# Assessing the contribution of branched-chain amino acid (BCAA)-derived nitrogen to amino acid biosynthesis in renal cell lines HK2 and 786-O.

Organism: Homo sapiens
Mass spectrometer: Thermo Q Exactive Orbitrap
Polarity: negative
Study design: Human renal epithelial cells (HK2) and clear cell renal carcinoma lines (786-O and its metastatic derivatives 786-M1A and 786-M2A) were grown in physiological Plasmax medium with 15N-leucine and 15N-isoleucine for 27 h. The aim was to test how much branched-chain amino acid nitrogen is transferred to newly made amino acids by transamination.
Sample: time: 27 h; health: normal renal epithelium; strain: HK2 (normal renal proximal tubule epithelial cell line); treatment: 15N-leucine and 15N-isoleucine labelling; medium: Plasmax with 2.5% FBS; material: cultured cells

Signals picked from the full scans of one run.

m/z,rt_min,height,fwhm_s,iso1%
76.970,10.11,3.3e5,24,-
107.934,10.11,3.3e5,29,-
205.832,10.11,2.5e5,34,-
382.988,10.11,1.3e5,14,-
192.911,10.11,9.6e4,46,-
314.109,10.11,6.7e4,10,-
306.010,10.11,6.6e4,13,-
321.023,10.11,6.5e4,13,-
113.035,10.13,7.7e5,6,4
311.109,10.13,8.7e4,14,-
215.028,10.13,6.4e4,15,-
371.130,10.13,6.2e4,14,-
114.019,10.15,5.2e5,14,-
285.081,10.15,3.7e5,10,9
365.135,10.15,6.9e4,16,-
153.028,10.17,3.2e5,15,-
132.043,10.17,2.6e5,14,-
193.020,10.17,9.8e4,14,-
258.992,10.17,8.2e4,16,-
116.959,10.17,7.7e4,51,-
314.930,10.17,6.1e4,41,-
114.901,10.17,5.8e4,43,-
105.936,10.19,6.3e5,11,-
114.056,10.19,3.4e5,5,-
203.834,10.19,2.4e5,46,-
94.993,10.19,1.0e5,6,-
298.984,10.19,7.6e4,15,-
364.956,10.19,5.7e4,15,-
249.054,10.21,2.1e5,15,-
94.983,10.21,5.9e4,11,-
90.971,10.23,8.6e5,9,-
216.023,10.23,3.6e5,18,-
161.045,10.25,6.8e5,6,-
102.056,10.25,4.9e5,11,-
341.108,10.25,1.5e5,18,-
273.882,10.25,1.0e5,39,-
166.957,10.25,9.9e4,53,-
206.949,10.25,6.4e4,39,-
96.969,10.27,5.4e5,6,-
146.965,10.27,4.2e5,16,-
